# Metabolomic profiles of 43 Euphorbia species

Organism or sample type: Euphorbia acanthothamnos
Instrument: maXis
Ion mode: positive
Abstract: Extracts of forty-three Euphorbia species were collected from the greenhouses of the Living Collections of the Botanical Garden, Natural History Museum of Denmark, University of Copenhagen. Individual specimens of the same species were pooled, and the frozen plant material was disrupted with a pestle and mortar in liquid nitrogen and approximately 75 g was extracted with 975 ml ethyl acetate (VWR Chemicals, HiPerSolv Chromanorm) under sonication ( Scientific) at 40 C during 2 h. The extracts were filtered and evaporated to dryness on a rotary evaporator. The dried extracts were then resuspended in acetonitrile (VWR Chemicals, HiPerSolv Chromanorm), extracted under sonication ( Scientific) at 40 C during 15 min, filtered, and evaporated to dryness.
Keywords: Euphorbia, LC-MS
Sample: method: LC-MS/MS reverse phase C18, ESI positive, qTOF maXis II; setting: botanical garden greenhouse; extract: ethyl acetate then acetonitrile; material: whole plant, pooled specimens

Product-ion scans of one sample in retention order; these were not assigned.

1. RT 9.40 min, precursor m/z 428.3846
79.0552,177 95.0870,145 111.1094,121 119.1017,149 127.1631,169 135.0781,234 142.1593,238 163.1455,109 170.1094,115 184.0715,999 185.0953,131 186.0729,123 193.1565,201 195.2317,113 204.1558,119 206.1575,115 209.1567,127 229.1975,173 267.1844,131 275.1881,165 277.1670,137 280.2035,129 297.2563,187 315.3279,165 336.3246,131 382.1502,111 383.3558,121 411.2822,552

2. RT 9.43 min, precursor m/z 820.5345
184.0730,999 185.0751,35 820.5318,430

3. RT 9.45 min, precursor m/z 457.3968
88.0755,999 88.1107,33 125.0963,31 189.1596,34 191.1788,64 210.1856,50 327.2962,31 336.3254,142 439.3364,83 440.3260,44 441.3358,49

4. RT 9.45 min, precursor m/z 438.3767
89.0602,155 133.0859,174 151.0950,37 177.1118,104 187.1476,36 210.1858,144 211.1874,41 227.2097,114 239.1479,999 240.1548,52 420.3426,38 421.3472,150 438.3710,103

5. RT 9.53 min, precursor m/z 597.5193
81.0698,68 95.0864,126 109.1014,66 121.1013,47 123.1159,41 142.1572,321 151.1494,37 156.1749,69 161.1337,67 163.1434,43 175.1472,209 193.1604,207 209.1356,41 210.1854,255 211.1695,115 212.2003,65 228.1941,999 228.2323,60 229.1884,139 229.1947,115 269.1902,43 297.1845,53 301.2851,44 319.2973,151 335.2947,118 336.3230,495 337.3276,68 352.3208,60

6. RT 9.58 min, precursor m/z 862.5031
95.0843,39 153.0857,45 184.0730,238 229.1385,46 230.1466,43 261.2220,67 351.2505,43 385.1794,46 425.1671,75 586.2934,44 608.3123,39 625.3238,104 626.3273,92 665.3505,62 666.3642,60 703.4075,46 703.4192,45 730.4136,39 735.3875,92 736.3999,57 776.4300,104 791.4467,77 792.4178,46 792.4601,75 815.4677,68 843.4945,66 844.4703,79 862.5038,999

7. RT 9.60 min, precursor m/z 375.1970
70.0648,7 98.0680,7 122.0880,7 133.0988,10 137.0779,7 139.0200,10 163.1493,12 165.0729,14 181.0701,9 193.0628,10 195.0850,40 211.0797,91 213.1776,7 245.0675,68 246.0658,12 263.1864,7 301.0864,7 301.1238,210 302.1295,25 318.1226,8 342.1724,7 351.4068,6 357.1998,10 357.3005,46 358.2914,14 358.3019,21 375.1978,999

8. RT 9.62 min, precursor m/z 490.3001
135.0790,999 136.0820,51 177.0932,30 189.1594,35 191.1761,79 295.1716,218 296.1747,34 311.1623,37 313.1816,41 353.2814,35 427.3579,32 455.3792,77 473.2740,740 473.3491,90 474.2741,133

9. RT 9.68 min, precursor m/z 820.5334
184.0716,999 820.5365,440

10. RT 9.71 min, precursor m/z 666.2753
81.0760,41 81.1059,21 105.0330,108 107.0821,25 145.1049,26 157.0956,26 163.1123,29 167.0811,19 173.1296,24 181.1180,37 184.0741,197 185.0768,33 195.1143,33 209.0956,22 211.1078,61 213.1189,24 219.1198,22 237.1351,20 251.1751,91 269.1733,37 279.1714,89 281.1624,26 293.2247,19 297.1734,32 463.3181,20 519.2250,19 605.2540,24 666.2710,999

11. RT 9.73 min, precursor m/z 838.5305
105.0628,104 119.0819,85 133.0984,90 145.1016,104 159.1145,76 161.0958,76 161.1411,103 184.0702,401 187.1460,81 219.1731,999 220.1801,100 275.2001,499 291.2005,111 309.2207,90 331.2232,95 333.2375,298 349.2363,871 350.2390,210 365.2386,85 503.3370,78 543.3633,108 583.4011,182 584.4000,74 597.4139,120 607.4263,280 608.4366,73 623.4313,129 625.4548,236

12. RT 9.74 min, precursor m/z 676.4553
184.0725,999 185.0760,39 676.4564,571

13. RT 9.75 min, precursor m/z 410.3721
95.0462,64 95.1024,83 107.0835,62 119.0886,73 121.1006,193 131.0888,65 159.0781,61 161.1341,152 172.1089,59 184.0727,999 185.0832,102 185.1276,67 197.1361,74 211.1476,67 223.0888,74 233.1220,73 233.1948,95 241.1976,61 256.1329,79 294.2204,72 303.2530,59 349.2482,119 351.2813,75 352.3129,97 392.7497,70 393.2581,77 393.3287,59 396.1055,60

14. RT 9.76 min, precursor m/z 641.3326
105.0334,207 147.1159,109 163.0761,82 195.1130,142 199.1116,92 209.1315,121 211.1105,61 213.1270,176 227.1413,88 227.1819,77 237.1275,197 237.1629,142 241.1213,92 251.1768,249 253.1558,92 255.1358,94 255.1732,856 256.1799,92 269.1895,436 270.1893,71 279.1732,467 297.1830,999 298.1880,120 315.1949,119 401.2065,82 419.2228,80 479.2416,124 581.3115,68

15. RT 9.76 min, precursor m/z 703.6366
335.2938,233 336.2941,47 352.3197,999 353.3228,178

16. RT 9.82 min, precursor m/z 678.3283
105.0324,323 184.0719,316 185.0746,73 209.1314,231 227.1406,72 237.1264,95 237.1605,45 241.1192,68 251.1769,267 253.1927,63 255.1354,90 255.1724,119 269.1874,340 279.1718,422 297.1824,999 298.1854,130 315.1924,101 373.2142,57 391.2198,57 401.2079,174 419.2186,854 420.2233,99 423.3220,65 437.2305,67 479.2397,79 539.2601,74 541.2549,221 601.2704,54

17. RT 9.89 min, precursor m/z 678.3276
105.0331,319 184.0715,306 185.0756,64 191.1411,54 195.1147,64 209.1327,223 213.1223,58 237.1243,113 241.1194,60 241.1520,56 251.1785,261 255.1361,61 255.1694,134 269.1880,441 279.1732,521 280.1729,100 297.1832,999 298.1852,96 315.1941,99 373.2104,52 401.2106,183 419.2197,869 420.2195,104 437.2305,81 479.2339,59 539.2657,76 541.2526,236 601.2733,53

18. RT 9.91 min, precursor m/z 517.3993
95.0874,105 125.0578,48 135.1183,81 149.1307,53 159.1176,48 161.1309,49 163.1452,47 189.1646,81 191.1787,437 203.1756,136 205.1945,52 235.1645,66 249.1869,212 291.2256,57 393.3539,115 394.3524,70 411.3605,228 412.3604,92 439.3553,999 440.3586,336 441.3644,201 457.3623,813 458.3661,218 459.3686,84 481.3479,81 500.3911,62 501.3627,141 517.3962,279

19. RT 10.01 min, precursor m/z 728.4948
79.0545,391 81.0681,661 93.0690,653 95.0523,412 95.0850,497 97.0668,565 105.0700,410 107.0887,628 109.1004,454 119.0834,475 121.0999,680 131.0809,360 133.0998,706 135.1121,391 137.0963,479 145.0966,690 147.1148,702 149.1293,520 159.1146,901 163.1438,410 173.1294,467 185.1306,506 197.1252,362 229.1417,858 243.2079,397 261.2179,692 335.2566,999 728.4974,813

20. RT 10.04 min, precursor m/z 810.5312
184.0720,999 185.0749,48 810.5255,474

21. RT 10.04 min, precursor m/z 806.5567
184.0726,999 185.0786,31 806.5529,489

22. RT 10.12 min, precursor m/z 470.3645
95.0835,56 109.1011,151 123.1149,59 127.1062,49 133.0990,83 135.1183,125 149.1297,55 159.1139,49 175.1474,46 177.1634,475 187.1485,44 189.1636,108 191.1785,45 195.1711,166 201.1624,52 203.1802,116 311.2313,70 329.2483,218 330.2502,123 407.3269,72 417.3194,59 435.3229,644 436.3266,95 451.3536,104 452.3600,65 453.3322,999 454.3387,246 470.3604,326

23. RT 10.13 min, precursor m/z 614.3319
105.0340,174 123.0810,92 161.1333,88 173.0958,80 175.1116,233 209.1324,145 211.1068,91 212.1232,61 213.1281,76 217.1204,72 227.1440,126 237.1225,66 239.1378,81 251.1777,80 253.1595,103 255.1738,180 269.1906,383 270.1897,63 279.1714,364 287.1977,171 297.1822,999 298.1918,120 315.1938,524 316.1930,77 391.2253,57 397.2327,165 419.2155,119 437.2328,151

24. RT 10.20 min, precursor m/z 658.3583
105.0314,76 161.1313,80 173.0991,45 173.1335,44 209.1310,120 213.1262,59 227.1398,59 237.1249,76 241.1230,58 251.1764,150 253.1597,41 255.1377,67 255.1736,134 269.1893,288 279.1742,301 280.1782,46 297.1835,999 298.1877,124 315.1925,137 391.2243,43 399.2520,349 400.2511,53 401.2127,62 419.2178,403 437.2269,77 479.2392,118 521.2899,137 539.2588,76

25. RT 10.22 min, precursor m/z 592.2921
91.0367,9 99.0781,9 109.0213,8 121.1033,12 123.0789,20 138.0964,9 152.1102,9 165.0877,8 177.1242,16 184.0688,26 193.1190,16 218.1513,10 238.7456,8 262.1760,12 275.1936,7 330.3160,8 379.2939,10 441.0241,9 461.2431,8 523.3496,7 532.2693,134 533.2709,48 560.2700,118 561.1115,11 561.2816,15 565.0598,8 578.4448,9 592.2870,999

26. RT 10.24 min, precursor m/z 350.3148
71.0882,32 84.0898,39 85.0993,61 95.0846,109 97.0987,31 109.1025,55 110.1036,39 113.1302,32 123.1176,50 124.1195,60 125.1310,33 239.2344,182 240.2378,699 241.2404,112 258.2453,51 313.2711,88 314.2752,999 315.2793,332 332.2859,131

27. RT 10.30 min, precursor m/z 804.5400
184.0721,999 457.3567,65 786.5261,128 804.5383,273

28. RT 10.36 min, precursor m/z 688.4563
184.0722,999 688.4546,350

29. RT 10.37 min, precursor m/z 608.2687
83.0900,34 105.0321,228 106.0375,48 147.1255,38 169.1032,33 173.1331,36 185.1456,44 185.1564,37 187.1103,39 195.1159,42 197.1361,78 211.1450,57 212.1333,36 213.1237,130 214.1388,46 225.1277,121 225.1632,41 239.1395,48 240.1429,34 253.1538,39 253.1926,134 254.1939,88 263.1693,42 281.1873,288 282.1923,184 425.2009,35 547.2458,76 608.2670,999

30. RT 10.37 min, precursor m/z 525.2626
93.0706,51 105.0346,112 121.0988,146 131.0854,42 173.0931,54 185.0948,58 187.1094,54 211.1074,255 211.1401,56 212.1146,31 213.1295,40 225.1241,210 228.1913,67 239.1409,93 266.1706,32 281.1884,999 282.1898,88 299.1982,36 403.2258,162 525.2673,37

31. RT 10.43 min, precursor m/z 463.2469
105.0318,179 133.1012,54 173.1285,65 185.1283,57 191.1805,49 192.1895,54 195.1129,65 197.1285,52 211.1097,92 211.1477,79 213.1267,211 225.1256,245 226.1321,86 239.1431,73 253.1951,636 254.1963,114 281.1870,999 281.2487,49 282.1928,165 301.2481,49 375.2337,127 403.2252,50 409.3464,95 410.3643,60 427.3527,275 428.3542,125 445.3796,125 446.3658,123

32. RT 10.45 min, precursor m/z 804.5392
184.0729,999 662.4435,35 786.5258,80 804.5378,362

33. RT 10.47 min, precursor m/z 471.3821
95.0866,208 107.0851,202 109.1008,190 121.1021,313 133.0989,221 137.1322,266 147.1176,182 149.1308,400 161.1309,201 163.1473,477 173.1300,220 175.1478,249 177.1622,343 187.1472,384 189.1637,199 201.1645,238 203.1792,204 205.1578,228 215.1790,313 325.2865,341 343.3001,169 351.3011,207 369.3116,192 437.3403,545 453.3394,468 453.3702,512 454.3335,182 455.3490,999

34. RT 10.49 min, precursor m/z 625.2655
109.0655,12 122.0962,8 123.0881,10 131.0495,7 173.1294,7 175.1455,14 184.0747,9 205.1181,9 289.1878,9 327.2266,7 369.3040,9 393.3422,9 411.3610,9 521.2568,18 522.2780,8 536.2344,14 537.2566,22 538.2532,114 539.2344,9 547.2126,8 565.2475,27 566.2509,8 581.2785,59 582.2706,8 607.2457,30 608.2523,77 609.2603,14 625.2620,999

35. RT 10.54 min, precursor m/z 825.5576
95.0880,67 107.0839,58 117.0715,51 121.0978,71 135.1199,79 184.0687,216 187.1448,67 219.1729,141 257.1855,64 275.1970,298 276.2038,87 333.2427,53 334.2352,61 335.2527,999 335.2963,60 336.2567,406 349.2348,582 350.2355,252 351.2450,149 609.4462,643 610.4490,765 611.4543,77 627.4540,485 628.4592,464 628.5130,101 629.4620,152 789.4973,69 790.5231,53

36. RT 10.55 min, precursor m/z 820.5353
184.0719,999 185.0760,33 662.4335,48 802.5201,47 820.5276,350

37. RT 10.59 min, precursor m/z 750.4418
143.0839,64 171.0778,69 184.0680,44 189.0899,133 198.1817,274 203.0656,46 203.1102,38 213.0868,43 215.1037,62 216.1942,440 224.1585,67 231.1006,124 241.0867,50 242.1710,249 243.1753,37 249.1103,45 259.0938,239 259.1660,207 260.1843,111 277.1042,113 317.1358,224 335.1448,308 474.2721,44 532.3234,999 533.3275,229 550.3283,58 576.3167,89 577.3134,42

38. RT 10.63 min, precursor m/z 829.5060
79.0548,39 91.0518,33 99.0444,38 109.0648,27 117.0749,26 123.0845,28 123.1140,73 130.8426,32 139.0745,34 141.0672,27 146.0978,29 153.0210,30 165.1324,62 167.1143,27 175.1115,43 184.0720,519 197.1271,32 233.1605,29 234.1602,32 254.1659,59 259.1698,44 281.1346,27 313.2612,28 336.3112,32 349.2250,37 453.3318,40 794.5190,38 829.5087,999

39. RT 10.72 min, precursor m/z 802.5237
184.0717,999 185.0731,63 768.5242,34 802.5173,399

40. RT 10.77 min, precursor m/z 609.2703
95.0830,8 119.0865,7 173.1279,6 229.1143,5 395.3640,41 413.3725,46 531.2339,19 532.2236,7 559.2264,12 591.2599,103 592.2546,25 609.2690,999

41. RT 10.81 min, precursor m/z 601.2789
105.0331,149 121.0281,190 121.1001,167 159.1148,38 161.0952,56 169.0989,34 173.0950,81 175.1105,36 185.0942,33 187.1096,70 197.1316,64 201.1276,39 211.1116,148 211.1454,90 212.1210,34 213.1267,117 225.1252,210 226.1318,34 239.1414,134 253.1935,254 263.1777,37 281.1887,999 282.1926,128 299.1996,103 403.2191,35 419.2198,42

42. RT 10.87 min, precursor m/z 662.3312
105.0330,127 123.0793,55 131.0486,121 175.1096,252 184.0728,326 209.1282,46 213.1282,60 227.1400,102 237.1229,84 239.1407,90 241.1207,64 251.1729,76 253.1597,57 255.1363,73 269.1861,342 279.1711,365 287.1977,116 297.1832,999 298.1855,150 315.1942,547 316.1947,48 391.2230,88 419.2153,186 437.2314,308 438.2347,46 445.2414,71 497.2462,79 567.2711,54

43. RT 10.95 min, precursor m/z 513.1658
91.0538,999 92.0566,52 224.1072,223 380.1114,303 381.1129,40 382.2193,31 438.2836,39 513.1619,86

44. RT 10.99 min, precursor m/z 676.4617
121.0981,49 139.1109,47 167.1086,57 184.0701,101 241.1423,999 242.1463,99 313.2722,353 479.3723,342 480.3759,66 497.3813,65

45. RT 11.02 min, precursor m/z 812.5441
184.0731,999 812.5381,418

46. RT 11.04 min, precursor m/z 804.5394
125.0006,30 184.0732,999 185.0702,45 662.4536,38 752.5203,31 786.5253,134 804.5348,187

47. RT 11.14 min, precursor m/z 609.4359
95.0869,39 147.1185,81 157.0983,52 159.1140,71 163.1113,37 171.1162,39 173.0415,61 173.1296,54 175.1097,60 184.0768,30 185.1281,50 189.1264,34 191.0535,60 253.1953,52 383.3646,108 393.3500,492 394.3498,92 411.3618,999 412.3619,212 429.3690,182

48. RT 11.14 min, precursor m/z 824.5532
81.0694,50 107.0851,39 109.1017,50 121.0987,59 133.0988,41 173.1205,57 184.0714,52 227.1254,76 229.1429,404 243.2064,39 261.2162,87 262.2275,41 269.1760,65 275.2035,115 335.2573,999 336.2552,114 349.2388,296 367.2473,76 489.3566,413 490.3564,113 505.3596,39 507.3686,56 529.3841,179 569.4213,38 609.4536,288 610.4496,74 627.4587,206 628.4708,50

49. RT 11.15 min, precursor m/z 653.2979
84.0908,11 89.0696,9 106.0514,10 107.0856,10 109.1069,12 135.0773,24 143.0854,16 161.1004,9 167.1099,9 184.0690,41 185.1018,20 187.1076,11 199.1479,25 202.1329,10 223.1722,10 239.1666,16 252.0518,9 289.1958,9 289.8383,11 293.2175,12 315.1936,11 323.1883,9 378.7421,9 523.2518,9 593.9593,9 635.2879,131 636.2877,29 653.2960,999

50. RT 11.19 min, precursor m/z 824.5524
109.1000,47 173.1307,40 184.0744,38 227.1255,79 229.1422,212 257.1879,50 261.2177,137 269.1721,100 275.1994,143 283.1912,45 331.2263,39 335.2566,999 336.2623,87 349.2350,261 367.2456,52 489.3573,248 490.3545,58 507.3669,75 529.3859,171 530.3906,38 543.3995,40 569.4203,103 570.4211,38 609.4509,307 610.4539,59 627.4595,111 628.4602,41 771.4999,42

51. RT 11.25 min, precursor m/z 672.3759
105.0320,79 147.1180,71 161.1335,56 173.0921,55 183.0997,55 191.1388,78 209.1306,169 213.1261,66 237.1263,90 251.1769,232 255.1317,76 255.1712,151 269.1868,439 270.1883,88 279.1736,273 280.1706,74 297.1825,999 298.1848,218 391.2267,65 413.2666,298 414.2719,79 419.2197,403 437.2327,72 437.2631,61 455.3477,65 479.2383,133 535.3027,142 539.2606,104
